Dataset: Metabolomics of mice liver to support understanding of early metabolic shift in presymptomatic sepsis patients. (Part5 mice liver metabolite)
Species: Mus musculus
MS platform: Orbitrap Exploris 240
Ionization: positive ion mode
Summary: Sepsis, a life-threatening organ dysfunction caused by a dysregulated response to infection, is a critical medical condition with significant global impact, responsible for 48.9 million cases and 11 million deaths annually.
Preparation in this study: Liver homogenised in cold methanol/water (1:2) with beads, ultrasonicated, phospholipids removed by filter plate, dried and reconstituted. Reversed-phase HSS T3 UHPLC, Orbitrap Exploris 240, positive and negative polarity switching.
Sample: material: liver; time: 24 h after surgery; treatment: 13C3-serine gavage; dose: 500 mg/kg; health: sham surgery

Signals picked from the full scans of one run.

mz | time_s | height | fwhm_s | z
87.080 | 545 | 2.8e7 | 14 | -
387.214 | 545 | 3.5e6 | 5 | 1
380.301 | 545 | 1.9e6 | 5 | 1
440.268 | 550 | 2.6e6 | 4 | 1
336.311 | 551 | 2.2e6 | 4 | 1
443.205 | 551 | 2.1e6 | 4 | 1
87.080 | 554 | 2.9e7 | 9 | -
101.096 | 554 | 5.5e6 | 35 | -
132.958 | 555 | 2.1e6 | 389 | -
297.204 | 555 | 4.4e7 | 5 | 1
257.211 | 555 | 2.8e7 | 3 | 1
275.222 | 555 | 2.0e7 | 3 | 1
399.235 | 555 | 3.9e6 | 5 | 1
571.418 | 555 | 2.6e6 | 3 | 1
183.174 | 555 | 2.4e6 | 3 | -
359.243 | 555 | 2.4e6 | 4 | 1
313.178 | 555 | 2.2e6 | 5 | 1
460.294 | 556 | 3.9e6 | 4 | 1
380.337 | 556 | 3.7e6 | 4 | 1
251.201 | 557 | 3.9e6 | 4 | 1
73.065 | 559 | 7.1e6 | 21 | -
87.080 | 560 | 2.8e7 | 10 | -
424.363 | 561 | 4.1e6 | 4 | 1
504.320 | 561 | 3.3e6 | 4 | 1
381.298 | 565 | 1.3e7 | 11 | 1
359.316 | 565 | 8.7e6 | 11 | 1
468.389 | 565 | 4.5e6 | 4 | 1
427.267 | 565 | 2.7e6 | 7 | 1
422.311 | 565 | 1.8e6 | 5 | 1
548.346 | 565 | 1.8e6 | 4 | 1
341.305 | 565 | 2.6e6 | 11 | 1
376.342 | 565 | 2.6e6 | 11 | 1
87.080 | 567 | 2.8e7 | 9 | -
512.416 | 569 | 2.9e6 | 4 | 1
101.096 | 573 | 5.4e6 | 17 | -
247.227 | 573 | 2.6e6 | 4 | 1
403.233 | 573 | 2.2e6 | 4 | 1
565.353 | 573 | 2.1e6 | 8 | 2
543.340 | 573 | 2.3e6 | 9 | 2
521.327 | 574 | 2.2e6 | 9 | 2
